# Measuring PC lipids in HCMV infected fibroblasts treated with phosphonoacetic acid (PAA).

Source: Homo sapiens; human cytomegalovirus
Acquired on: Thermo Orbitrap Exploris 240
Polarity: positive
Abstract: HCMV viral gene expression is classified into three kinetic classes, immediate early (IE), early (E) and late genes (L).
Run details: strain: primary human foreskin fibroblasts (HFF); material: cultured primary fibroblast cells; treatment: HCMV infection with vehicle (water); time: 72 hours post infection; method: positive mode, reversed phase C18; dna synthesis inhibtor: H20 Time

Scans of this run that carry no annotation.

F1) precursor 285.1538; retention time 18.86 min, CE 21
#Peak m/z  rel_int
285.1543  100
243.1068  80
201.0600  64
159.0135  58
203.0850  53
116.9662  47
241.0916  18
199.0446  18
79.9381  12
227.1029  11
96.0740  11
150.9388  10
274.8452  10

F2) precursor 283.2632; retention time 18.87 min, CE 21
#Peak m/z  rel_int
283.2627  100
124.0388  8

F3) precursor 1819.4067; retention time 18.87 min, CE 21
#Peak m/z  rel_int
1046.0925  100
378.8068  90
560.8251  87
971.7562  85
1192.3059  84
656.4727  83
1238.3478  80
1785.4493  78
576.0028  76
563.6848  75
1514.7572  74
240.4089  74
745.6511  73
206.1945  69

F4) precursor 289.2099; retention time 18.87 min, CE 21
#Peak m/z  rel_int
88.1120  100
106.3676  12
123.3711  11
129.4163  11
146.3527  11
279.3804  10
119.3546  10
262.2518  10
70.7995  10
82.7690  10
99.7639  9
94.6376  9

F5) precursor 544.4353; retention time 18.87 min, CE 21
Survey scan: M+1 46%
#Peak m/z  rel_int
227.0839  100
154.1594  78
102.1281  74
161.0208  67
226.9299  64
72.0606  62
167.9944  62
95.8633  60

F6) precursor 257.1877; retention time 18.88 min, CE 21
#Peak m/z  rel_int
257.1876  100
195.0128  3
196.0057  2
50.9442  1
194.0095  1
77.9073  1

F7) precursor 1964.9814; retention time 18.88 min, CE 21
#Peak m/z  rel_int
363.9643  100
156.1053  97
388.5271  96
365.0387  95
329.5403  93
298.3813  92
332.1591  91
243.6372  90
152.5638  86

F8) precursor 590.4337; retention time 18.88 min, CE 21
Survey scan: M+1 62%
#Peak m/z  rel_int
102.1277  100
590.4320  27
423.0909  14
558.6347  14
306.9020  14
471.7896  14
426.9692  13
70.8822  13
82.0760  13
125.9823  12

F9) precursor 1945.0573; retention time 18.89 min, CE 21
#Peak m/z  rel_int
409.4003  100
543.0895  90
151.2647  88
159.4989  86
311.5035  84
193.7661  83
654.8385  81
175.0195  79
158.4415  78

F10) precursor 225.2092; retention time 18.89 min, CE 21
#Peak m/z  rel_int
102.1277  100
100.1120  77
88.1120  20
202.0897  11

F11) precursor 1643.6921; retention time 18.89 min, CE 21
#Peak m/z  rel_int
1142.7035  100
585.2926  99
437.1882  96
551.6395  91
176.8001  88
287.6889  88
164.6591  82
247.4763  78

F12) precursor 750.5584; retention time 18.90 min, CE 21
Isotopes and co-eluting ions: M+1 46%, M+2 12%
#Peak m/z  rel_int
88.1120  100
750.5580  58

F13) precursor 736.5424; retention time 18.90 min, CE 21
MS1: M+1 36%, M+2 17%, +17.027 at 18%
#Peak m/z  rel_int
736.5422  100
607.3921  13
663.4536  12
551.3281  7
102.1281  4
249.7627  3
495.2661  3
337.1699  3
313.2766  3
313.2545  3
244.2435  3

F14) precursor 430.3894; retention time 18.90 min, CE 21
#Peak m/z  rel_int
158.9640  100
203.0852  40
60.0807  16
64.9774  13
98.9843  12
430.3894  12
329.1845  11
360.0295  9
386.1220  8
385.7302  7
184.9147  7
89.0219  7

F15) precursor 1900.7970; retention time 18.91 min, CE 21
#Peak m/z  rel_int
1415.9344  100
479.1581  98
358.7805  91
1131.1635  90

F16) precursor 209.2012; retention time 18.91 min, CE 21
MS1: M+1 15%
#Peak m/z  rel_int
209.2011  100
149.0233  4
167.0338  1

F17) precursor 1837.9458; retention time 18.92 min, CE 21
#Peak m/z  rel_int
752.4368  100
926.9103  98
1401.7319  92
415.0609  88
325.5928  86
832.8185  83
401.7516  82
402.9927  82

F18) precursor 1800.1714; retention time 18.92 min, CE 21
#Peak m/z  rel_int
179.3111  100
173.9255  98
445.2281  92
534.1303  92
459.8582  89
934.4474  88

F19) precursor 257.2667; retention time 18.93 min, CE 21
#Peak m/z  rel_int
257.2668  100
195.0132  2
196.0047  2
215.0764  1
160.8428  1
71.0595  1
157.0181  1
118.0756  1

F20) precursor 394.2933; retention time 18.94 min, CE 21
#Peak m/z  rel_int
209.1173  100
150.0271  56
262.2637  41
394.2972  37
239.1229  34
63.9161  34
260.1357  32
59.0194  29

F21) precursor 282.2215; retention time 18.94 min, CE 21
#Peak m/z  rel_int
282.2218  100
77.0863  6
122.9204  5
116.8481  5
132.9370  4
168.8332  4
165.8580  4
155.9969  4
161.0414  4

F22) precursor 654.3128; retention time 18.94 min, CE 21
#Peak m/z  rel_int
88.1120  100
86.9245  19
297.0251  19
459.7148  19
182.8250  17
183.8651  16
255.2169  16

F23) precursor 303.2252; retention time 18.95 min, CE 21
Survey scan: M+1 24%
#Peak m/z  rel_int
102.1277  100
88.1121  15
296.7587  8
92.9867  7

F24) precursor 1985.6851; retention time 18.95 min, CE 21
#Peak m/z  rel_int
299.2391  100
244.7943  97
616.9467  97
430.7044  91
334.9976  90
535.1475  89
1378.1851  89
159.8446  87
263.3336  87
417.2097  81

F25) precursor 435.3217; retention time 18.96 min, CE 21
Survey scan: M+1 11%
#Peak m/z  rel_int
435.3249  100
98.9844  48
317.8665  38
61.9711  37
361.2979  37
176.8040  35
95.9369  35
143.1751  34
109.0425  33

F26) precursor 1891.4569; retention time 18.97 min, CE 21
#Peak m/z  rel_int
999.6180  100
1065.8999  90
1487.2499  87
647.6546  83
235.9095  83
251.3272  82
1440.1299  82
178.1158  82
1683.5740  81
184.8900  79
329.4878  77
275.6092  76
330.0652  76
499.5400  75

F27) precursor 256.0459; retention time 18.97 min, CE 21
#Peak m/z  rel_int
256.0461  100
194.0092  59
125.1071  10

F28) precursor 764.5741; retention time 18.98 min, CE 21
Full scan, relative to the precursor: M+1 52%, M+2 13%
#Peak m/z  rel_int
102.1276  100
764.5735  33

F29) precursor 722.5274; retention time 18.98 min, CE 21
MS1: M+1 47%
#Peak m/z  rel_int
722.5267  100
663.4537  31
607.3896  25
551.3284  17
495.2656  9
380.2679  3
234.2804  2
178.9386  2
387.1615  2

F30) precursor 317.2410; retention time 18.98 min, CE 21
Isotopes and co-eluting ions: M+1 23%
#Peak m/z  rel_int
102.1277  100
221.1407  9
177.9010  8
277.1765  7
264.1099  7

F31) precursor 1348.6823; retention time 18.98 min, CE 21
#Peak m/z  rel_int
1342.4362  100
824.7389  100
534.5403  97
500.2129  96
551.3303  91

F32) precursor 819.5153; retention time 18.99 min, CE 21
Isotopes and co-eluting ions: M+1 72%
#Peak m/z  rel_int
156.1748  100
689.1173  77
686.8950  71
732.0717  69
724.5893  67
400.0941  67
398.4897  66
749.4182  65
597.0107  65
193.0118  64

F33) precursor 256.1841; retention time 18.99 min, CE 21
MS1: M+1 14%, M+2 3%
#Peak m/z  rel_int
256.1839  100
194.0092  4
125.1073  1
88.0757  1

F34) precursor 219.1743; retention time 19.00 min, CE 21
#Peak m/z  rel_int
219.1743  100
177.0376  3
90.9278  2
102.0850  2
99.0563  2

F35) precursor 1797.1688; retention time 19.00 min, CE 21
#Peak m/z  rel_int
941.6011  100
445.0600  99
225.5799  97
1200.7915  96
1772.8779  95
481.0222  90
636.1392  86
532.2836  80
172.9294  77

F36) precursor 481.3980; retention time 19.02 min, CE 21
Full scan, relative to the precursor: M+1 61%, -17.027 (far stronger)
#Peak m/z  rel_int
363.7897  100
422.8392  71
283.1748  37
381.8018  35
318.7919  23
209.9517  8
119.0846  8

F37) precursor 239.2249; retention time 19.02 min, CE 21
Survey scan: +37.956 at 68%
#Peak m/z  rel_int
102.1277  100
89.0598  8
165.1477  6

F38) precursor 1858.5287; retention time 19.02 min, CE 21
#Peak m/z  rel_int
793.9916  100
1490.9001  84
520.5361  83
315.6105  75
1777.5903  75
246.8723  75
352.6148  70
207.5740  66

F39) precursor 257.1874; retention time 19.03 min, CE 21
#Peak m/z  rel_int
257.1875  100
195.0123  3
196.0046  1
237.2240  1
247.2566  1
229.0383  1
128.0280  1
61.0206  1
142.0482  1
198.7872  1

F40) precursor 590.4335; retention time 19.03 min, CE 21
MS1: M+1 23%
#Peak m/z  rel_int
102.1276  100
590.4329  17
570.5619  14
133.0186  12
108.9366  12
93.1148  12
85.8760  12
249.1963  11

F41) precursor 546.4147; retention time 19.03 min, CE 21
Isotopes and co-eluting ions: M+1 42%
#Peak m/z  rel_int
156.1384  100
181.9175  30
444.3674  29
297.7255  28
438.9446  28
146.9634  27

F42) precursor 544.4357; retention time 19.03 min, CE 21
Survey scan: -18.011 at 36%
#Peak m/z  rel_int
227.0830  100
104.8749  80
403.9522  77
152.9623  74
485.4693  73
167.9933  67
397.1528  66
73.9655  63
156.8458  63

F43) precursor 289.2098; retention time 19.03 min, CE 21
#Peak m/z  rel_int
88.1120  100
283.8980  11
156.9436  11
123.1122  11
66.0806  10
89.0248  9

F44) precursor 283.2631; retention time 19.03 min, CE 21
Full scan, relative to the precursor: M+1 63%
#Peak m/z  rel_int
283.2630  100
89.0598  10
250.0087  8
241.1114  7
133.0862  7
186.1925  7
72.9481  7

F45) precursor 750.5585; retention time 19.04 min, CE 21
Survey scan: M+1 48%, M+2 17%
#Peak m/z  rel_int
88.1120  100
750.5581  56

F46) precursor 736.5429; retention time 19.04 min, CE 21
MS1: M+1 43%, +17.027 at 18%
#Peak m/z  rel_int
736.5421  100
607.3897  9
663.4528  8
551.3284  7
495.2643  5
107.9670  3
547.8830  3
664.2758  3
703.7773  3
237.9728  3
368.3549  3
405.0754  3
517.9465  3
86.9334  2

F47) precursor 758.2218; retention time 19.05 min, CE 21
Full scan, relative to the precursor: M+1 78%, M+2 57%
#Peak m/z  rel_int
758.2213  100
299.0619  33
415.0352  15
359.0277  14
429.0872  13
281.0513  11
503.1071  10
355.0709  10
149.0449  9
341.0173  7
221.0845  6
239.0953  6
225.0425  5
722.7165  3

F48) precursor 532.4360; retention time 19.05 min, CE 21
#Peak m/z  rel_int
142.1226  100
264.8594  28
459.8951  24
60.0517  22
83.9697  22
343.2489  22
146.1031  21
139.8452  21

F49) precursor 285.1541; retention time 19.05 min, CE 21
#Peak m/z  rel_int
285.1539  100
243.1073  74
159.0131  54
201.0602  48
116.9661  31
241.0912  21
225.9317  8
243.1853  8
280.8556  8
94.8980  7

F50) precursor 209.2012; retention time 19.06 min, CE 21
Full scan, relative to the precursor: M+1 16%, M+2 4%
#Peak m/z  rel_int
209.2010  100
149.0232  4
167.0340  1

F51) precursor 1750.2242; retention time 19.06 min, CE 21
#Peak m/z  rel_int
408.6981  100
348.1836  86
162.4047  85
440.0045  83
1027.8799  83
259.1882  81
825.7803  80
162.4793  80
938.0239  78
553.7730  78
285.5286  78
313.8045  77
154.9062  76
316.9747  72

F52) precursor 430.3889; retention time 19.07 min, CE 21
#Peak m/z  rel_int
158.9639  100
60.0808  26
64.9774  16
98.9842  11
181.1118  10
430.3890  9
101.9962  8
394.2403  7
234.9630  7
257.1490  7
154.0796  7

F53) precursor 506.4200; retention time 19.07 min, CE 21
#Peak m/z  rel_int
116.1072  100
184.0104  60
448.0325  60
336.7616  58
399.0244  58
324.6877  56
73.9183  56
185.0622  54
191.2410  53
90.0457  51
206.2448  49

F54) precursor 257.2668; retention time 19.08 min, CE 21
#Peak m/z  rel_int
257.2669  100
195.0125  2
196.0050  2
93.1088  1
65.0842  1
130.9819  1
80.0157  1
132.0936  1

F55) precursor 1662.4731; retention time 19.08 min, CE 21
#Peak m/z  rel_int
1110.4641  100
1548.1733  96
1044.4883  90
462.9871  90
1342.1947  90
236.7094  89
483.0258  82
544.2169  82
219.4663  79
338.9826  77
293.9710  77
169.5555  76
387.5912  74
238.2090  72

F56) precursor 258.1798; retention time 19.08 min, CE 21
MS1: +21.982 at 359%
#Peak m/z  rel_int
258.1787  100
196.0053  7

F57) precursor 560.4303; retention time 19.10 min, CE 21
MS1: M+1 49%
#Peak m/z  rel_int
170.1543  100
202.2322  77
518.4505  73
158.9640  72
324.3910  66
267.2697  61
372.1551  60
355.0354  60
99.9640  59
496.8842  57
151.0101  55

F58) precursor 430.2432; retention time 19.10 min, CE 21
#Peak m/z  rel_int
158.9639  100
430.2431  74
60.0808  21
64.9775  8
163.9389  6
428.7351  6

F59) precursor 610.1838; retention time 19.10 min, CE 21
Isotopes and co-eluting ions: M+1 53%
#Peak m/z  rel_int
610.1819  100
355.0699  88
203.0854  50
74.0964  17
239.0943  14
221.0846  13
537.5355  12
114.0059  12
81.0554  11
464.6724  11
423.9145  10
361.1548  10
103.8985  9

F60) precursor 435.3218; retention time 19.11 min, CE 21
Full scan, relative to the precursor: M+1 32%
#Peak m/z  rel_int
435.3271  100
148.2358  32
364.2078  30
201.2920  30
88.6062  27
101.7851  27
216.8589  26
